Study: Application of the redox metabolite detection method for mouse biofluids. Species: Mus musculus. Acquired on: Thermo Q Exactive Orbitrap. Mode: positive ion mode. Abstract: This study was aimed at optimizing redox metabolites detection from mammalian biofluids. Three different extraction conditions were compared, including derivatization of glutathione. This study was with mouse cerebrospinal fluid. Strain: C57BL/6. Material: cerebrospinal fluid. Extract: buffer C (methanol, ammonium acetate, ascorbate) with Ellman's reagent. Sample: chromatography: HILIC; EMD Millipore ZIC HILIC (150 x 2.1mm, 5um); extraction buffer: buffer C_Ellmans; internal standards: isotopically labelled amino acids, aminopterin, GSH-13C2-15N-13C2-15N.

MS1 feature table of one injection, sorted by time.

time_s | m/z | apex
988 | 452.880 | 2.6e4
988 | 201.160 | 2.2e4
988 | 405.299 | 2.0e4
988 | 113.071 | 1.9e4
988 | 160.133 | 1.9e4
990 | 208.133 | 2.3e4
990 | 89.107 | 2.3e4
990 | 476.198 | 2.3e4
990 | 278.268 | 2.0e4
990 | 99.055 | 2.0e4
990 | 144.102 | 1.9e4
993 | 155.154 | 2.0e4
993 | 438.841 | 2.0e4
993 | 294.206 | 1.8e4
994 | 220.133 | 3.3e4
994 | 484.907 | 1.8e4
996 | 159.065 | 2.5e4
996 | 244.933 | 2.0e4
996 | 155.982 | 1.9e4
996 | 196.133 | 1.9e4
997 | 226.097 | 2.5e4
999 | 129.091 | 1.9e4
999 | 193.159 | 1.8e4
1000 | 217.107 | 2.8e4
1002 | 481.957 | 3.7e4
1002 | 611.928 | 1.9e4
1002 | 195.138 | 1.9e4
1003 | 475.952 | 2.8e4
1003 | 187.144 | 2.0e4
1005 | 139.018 | 9.0e4
1005 | 462.925 | 7.3e4
1005 | 422.864 | 1.9e4
1005 | 359.921 | 1.9e4
1005 | 108.081 | 1.8e4
1006 | 190.050 | 1.9e4
1008 | 312.228 | 3.2e4
1008 | 126.066 | 2.6e4
1008 | 185.092 | 2.5e4
1008 | 336.310 | 2.5e4
1008 | 581.325 | 2.5e4
1008 | 150.091 | 2.1e4
1008 | 656.875 | 1.9e4
1008 | 158.137 | 1.9e4
1008 | 209.165 | 1.9e4
1009 | 173.117 | 2.6e4
1009 | 516.979 | 2.1e4
1009 | 163.112 | 2.0e4
1009 | 545.460 | 1.9e4
1011 | 480.922 | 3.3e4
1011 | 74.094 | 3.3e4
1011 | 150.121 | 2.6e4
1011 | 416.001 | 2.6e4
1011 | 456.916 | 2.5e4
1011 | 418.961 | 2.4e4
1011 | 278.268 | 2.0e4
1012 | 497.934 | 5.0e4
1012 | 121.101 | 2.1e4
1012 | 417.238 | 2.1e4
1012 | 375.902 | 1.9e4
1014 | 496.900 | 2.8e4
1014 | 155.081 | 1.8e4
1015 | 187.180 | 2.0e4
1015 | 442.938 | 2.0e4
1017 | 415.008 | 3.7e4
1017 | 126.091 | 2.0e4
1019 | 201.160 | 2.2e4
1020 | 127.075 | 3.1e4
1020 | 480.233 | 2.1e4
1022 | 98.984 | 3.5e4
1022 | 300.201 | 2.0e4
1023 | 221.017 | 3.3e4
1023 | 180.102 | 2.2e4
1023 | 158.081 | 1.8e4
1025 | 137.046 | 2.2e4
1026 | 197.154 | 2.9e4
1026 | 137.071 | 1.9e4
1028 | 612.181 | 2.3e4
1028 | 141.102 | 1.9e4
1028 | 380.336 | 1.8e4
1028 | 314.146 | 1.8e4
1029 | 460.269 | 2.8e4
1029 | 156.102 | 2.7e4
1029 | 309.227 | 2.2e4
1029 | 708.487 | 2.2e4
1029 | 218.895 | 2.0e4
1031 | 140.107 | 2.3e4
1031 | 435.300 | 2.2e4
1031 | 522.280 | 1.9e4
1031 | 499.204 | 1.9e4
1031 | 340.915 | 1.9e4
1031 | 180.003 | 1.8e4
1032 | 139.018 | 9.6e4
1032 | 170.165 | 2.1e4
1032 | 203.143 | 2.0e4
1032 | 118.123 | 1.9e4
1034 | 326.280 | 2.0e4
1034 | 170.129 | 1.8e4
1035 | 88.112 | 2.1e4
1035 | 137.096 | 2.0e4
1035 | 472.339 | 1.9e4
1037 | 125.038 | 4.1e4
1037 | 237.169 | 2.6e4
1037 | 570.456 | 2.1e4
1037 | 251.070 | 2.0e4
1037 | 145.122 | 1.8e4
1038 | 220.177 | 3.0e4
1038 | 182.024 | 2.8e4
1038 | 260.912 | 2.4e4
1038 | 180.159 | 2.3e4
1038 | 156.077 | 2.0e4
1038 | 552.291 | 1.8e4
1040 | 257.967 | 6.0e4
1040 | 112.039 | 2.9e4
1041 | 139.018 | 8.3e4
1041 | 127.050 | 2.0e4
1043 | 274.910 | 2.7e4
1044 | 465.376 | 2.3e4
1044 | 136.076 | 2.0e4
1044 | 400.856 | 2.0e4
1044 | 187.096 | 1.9e4
1044 | 278.268 | 1.9e4
1046 | 215.164 | 2.5e4
1046 | 166.123 | 2.0e4
1046 | 129.091 | 1.9e4
1047 | 400.882 | 2.5e4
1047 | 217.107 | 2.5e4
1047 | 405.299 | 2.1e4
1047 | 251.046 | 2.1e4
1049 | 346.981 | 3.2e4
1049 | 190.050 | 1.9e4
1049 | 169.170 | 1.8e4
1052 | 187.133 | 2.3e4
1052 | 126.103 | 2.0e4
1052 | 354.284 | 1.9e4
1053 | 612.181 | 3.2e4
1053 | 418.893 | 2.7e4
1053 | 417.237 | 2.2e4
1053 | 294.206 | 2.1e4
1053 | 166.064 | 1.9e4
1055 | 98.984 | 3.8e4
1055 | 334.873 | 1.9e4
1056 | 280.983 | 4.7e4
1056 | 163.071 | 2.8e4
1056 | 180.159 | 2.2e4
1056 | 200.201 | 2.1e4
1058 | 311.944 | 5.1e4
1058 | 375.937 | 4.9e4
1058 | 166.046 | 2.5e4
1058 | 120.089 | 2.1e4
1058 | 213.185 | 2.0e4
1059 | 181.939 | 3.2e4
1059 | 158.118 | 3.0e4
1059 | 337.940 | 2.8e4
1059 | 759.219 | 2.6e4
1061 | 438.840 | 2.9e4
1061 | 156.077 | 2.7e4
1061 | 223.096 | 2.3e4
1061 | 241.191 | 2.1e4
1061 | 208.133 | 2.1e4
1061 | 164.930 | 2.0e4
1062 | 74.098 | 6.8e4
1062 | 222.965 | 1.9e4
1062 | 154.050 | 1.9e4
1065 | 195.138 | 2.4e4
1065 | 300.201 | 2.2e4
1065 | 87.044 | 2.0e4
1067 | 139.018 | 8.1e4
1067 | 130.933 | 3.5e4
1068 | 274.944 | 9.1e4
1068 | 240.096 | 2.4e4
1068 | 164.107 | 1.9e4
1070 | 189.148 | 2.8e4
1070 | 452.880 | 2.6e4
1070 | 142.948 | 2.3e4
1070 | 136.112 | 1.8e4
1071 | 375.925 | 2.5e4
1071 | 166.144 | 2.4e4
1071 | 251.070 | 2.1e4
1071 | 164.136 | 1.8e4
1073 | 197.017 | 1.2e5
1073 | 254.175 | 2.5e4
1073 | 526.430 | 2.3e4
1073 | 84.044 | 2.1e4
1073 | 210.112 | 1.9e4
1074 | 359.922 | 2.8e4
1074 | 140.107 | 2.4e4
1074 | 418.892 | 2.4e4
1074 | 159.157 | 2.1e4
1076 | 352.921 | 3.5e4
1076 | 247.226 | 2.3e4
1076 | 140.082 | 2.0e4
1077 | 163.112 | 2.2e4
1079 | 118.050 | 2.7e4
1079 | 127.050 | 2.2e4
1079 | 141.066 | 2.0e4
1080 | 351.937 | 9.0e4
1080 | 380.241 | 2.2e4
1082 | 233.967 | 8.2e4
1082 | 208.133 | 2.4e4
1082 | 88.112 | 2.4e4
1082 | 127.112 | 2.3e4
1082 | 121.101 | 2.2e4
1082 | 312.899 | 2.1e4
1082 | 312.228 | 2.1e4
1082 | 309.227 | 2.0e4
1082 | 187.144 | 1.9e4
1083 | 102.013 | 3.8e4
1083 | 335.906 | 2.5e4
1083 | 116.071 | 2.4e4
1085 | 155.990 | 3.0e4
1085 | 124.076 | 2.3e4
1086 | 126.091 | 2.4e4
1086 | 179.990 | 2.4e4
1088 | 164.930 | 2.0e4
1088 | 278.268 | 1.9e4
1089 | 251.978 | 3.0e4
1089 | 215.164 | 2.1e4
1089 | 570.456 | 1.9e4
1091 | 297.960 | 9.5e4
1091 | 236.897 | 2.8e4
1091 | 424.362 | 1.9e4
1092 | 120.024 | 8.1e4
1092 | 322.295 | 2.8e4
1092 | 252.123 | 2.6e4
1092 | 173.117 | 2.6e4
1092 | 201.160 | 2.6e4
1092 | 155.154 | 2.3e4
1092 | 141.102 | 1.8e4
1094 | 758.219 | 2.9e4
1094 | 100.039 | 2.6e4
1094 | 164.103 | 2.2e4
1094 | 101.071 | 2.2e4
1094 | 203.993 | 2.1e4
1094 | 137.071 | 2.1e4
1094 | 251.070 | 2.0e4
1094 | 154.123 | 1.8e4
1095 | 274.994 | 8.8e4
1095 | 198.112 | 4.3e4
1095 | 457.157 | 3.1e4
1095 | 526.431 | 2.1e4
1095 | 262.143 | 1.8e4
1097 | 256.983 | 4.3e4
1097 | 187.180 | 2.4e4
1098 | 273.960 | 8.5e4
1098 | 413.883 | 2.3e4
1098 | 126.103 | 2.1e4
1100 | 167.081 | 2.5e4
1100 | 327.077 | 2.1e4
1100 | 154.050 | 2.0e4
1100 | 144.102 | 1.8e4
1101 | 138.055 | 3.8e4
1101 | 492.404 | 2.6e4
1101 | 250.994 | 2.5e4
1101 | 277.179 | 2.5e4
1101 | 488.300 | 2.3e4
1101 | 708.487 | 2.2e4
1101 | 184.133 | 2.2e4
1101 | 344.227 | 2.2e4
1101 | 141.066 | 2.1e4
1101 | 449.366 | 2.0e4
1101 | 137.096 | 2.0e4
1103 | 225.196 | 2.9e4
1103 | 150.121 | 2.5e4
1103 | 499.204 | 2.5e4
1104 | 129.066 | 2.9e4
1104 | 129.091 | 2.1e4
1104 | 139.087 | 2.0e4
1106 | 139.018 | 7.2e4
1106 | 174.001 | 6.5e4
1106 | 196.105 | 3.2e4
1106 | 188.129 | 2.3e4
1106 | 375.925 | 1.9e4
1106 | 234.134 | 1.9e4
1106 | 394.352 | 1.9e4
1106 | 439.219 | 1.8e4
1108 | 196.967 | 4.0e4
1108 | 217.107 | 2.2e4
1108 | 198.962 | 2.1e4
1108 | 223.096 | 1.9e4
1109 | 300.923 | 3.1e4
1109 | 452.880 | 2.2e4
1111 | 375.902 | 2.9e4
1111 | 143.118 | 2.7e4
1111 | 157.170 | 1.8e4
1112 | 300.201 | 2.0e4
1112 | 165.139 | 2.0e4
1112 | 306.300 | 1.9e4
1112 | 260.149 | 1.8e4
1112 | 190.050 | 1.8e4
1114 | 89.107 | 2.4e4
1115 | 185.092 | 2.4e4
1115 | 79.021 | 2.2e4
1115 | 550.217 | 2.2e4
1115 | 418.893 | 2.2e4
1115 | 133.101 | 2.1e4
1118 | 400.882 | 2.3e4
1118 | 211.108 | 1.8e4
1118 | 193.134 | 1.8e4
1120 | 219.983 | 6.7e4
1120 | 126.066 | 2.4e4
1120 | 297.925 | 2.3e4
1120 | 142.142 | 2.0e4
1120 | 336.310 | 1.8e4
1121 | 165.087 | 8.0e4
1121 | 146.165 | 4.7e4
1121 | 187.144 | 1.9e4
1121 | 131.118 | 1.8e4
1121 | 204.087 | 1.8e4
1123 | 126.055 | 3.1e4
1123 | 117.102 | 2.6e4
1123 | 215.973 | 2.3e4
1123 | 350.326 | 2.0e4
1123 | 405.299 | 1.9e4
1124 | 139.050 | 4.9e4
1124 | 121.101 | 2.1e4
1124 | 227.200 | 2.0e4
1124 | 312.228 | 2.0e4
1124 | 278.268 | 1.9e4
1124 | 140.959 | 1.8e4
1126 | 166.144 | 2.4e4
1126 | 127.112 | 2.3e4
1126 | 133.065 | 2.1e4
1127 | 215.164 | 2.7e4
1127 | 111.117 | 2.6e4
1127 | 159.065 | 2.1e4
1127 | 180.003 | 1.9e4
1129 | 285.200 | 3.1e4
1129 | 208.133 | 2.1e4
1129 | 170.154 | 2.0e4
1129 | 358.888 | 1.9e4
1130 | 119.040 | 6.6e4
1130 | 106.086 | 3.5e4
1130 | 340.915 | 2.5e4
1130 | 141.066 | 2.1e4
1132 | 422.864 | 3.6e4
1132 | 125.038 | 2.7e4
1132 | 334.872 | 2.5e4
1132 | 240.096 | 2.3e4
1132 | 195.983 | 2.2e4
1132 | 195.088 | 2.1e4
1133 | 332.005 | 2.3e4
1133 | 120.089 | 2.0e4
1133 | 338.894 | 1.9e4
1135 | 98.984 | 3.3e4
1135 | 400.856 | 3.2e4
1135 | 151.075 | 1.9e4
1135 | 182.024 | 1.9e4
1135 | 626.977 | 1.8e4
1136 | 362.897 | 6.2e4
1136 | 300.897 | 3.2e4
1138 | 126.055 | 3.5e4
1138 | 280.162 | 2.4e4
1138 | 126.128 | 2.1e4
1138 | 187.945 | 2.1e4
1138 | 552.291 | 1.8e4
1139 | 218.949 | 1.1e5
1139 | 185.184 | 4.3e4
1139 | 164.930 | 2.9e4
1139 | 198.962 | 2.5e4
1139 | 157.097 | 1.9e4
1139 | 332.162 | 1.9e4
1139 | 156.077 | 1.8e4
1139 | 158.137 | 1.8e4
1141 | 202.068 | 4.7e4
1141 | 339.131 | 2.8e4
1141 | 174.112 | 2.4e4
1141 | 403.305 | 2.2e4
1141 | 298.922 | 2.1e4
1141 | 169.170 | 1.8e4
1142 | 186.944 | 1.3e5
1142 | 214.032 | 6.8e4
1142 | 98.984 | 4.2e4
1142 | 366.868 | 3.8e4
1142 | 306.902 | 3.1e4
1142 | 173.117 | 2.2e4
1142 | 213.185 | 2.2e4
1142 | 228.934 | 2.1e4
1142 | 127.050 | 1.9e4
1144 | 226.936 | 9.7e4
1144 | 322.879 | 3.4e4
1144 | 332.900 | 3.1e4
1144 | 240.930 | 2.5e4
1144 | 112.039 | 2.3e4
1144 | 188.941 | 1.9e4
1145 | 308.885 | 1.1e5
1145 | 250.891 | 3.6e4
1145 | 210.112 | 2.4e4
1145 | 118.123 | 1.9e4
1147 | 268.893 | 9.2e4
1147 | 292.908 | 7.7e4
1147 | 374.856 | 7.4e4
1147 | 414.849 | 6.4e4
1147 | 242.914 | 6.2e4
1147 | 546.793 | 5.7e4
1147 | 398.872 | 4.9e4
1147 | 464.843 | 3.7e4
1147 | 129.102 | 2.9e4
1147 | 290.884 | 2.8e4
1147 | 346.894 | 2.7e4
1147 | 412.866 | 2.7e4
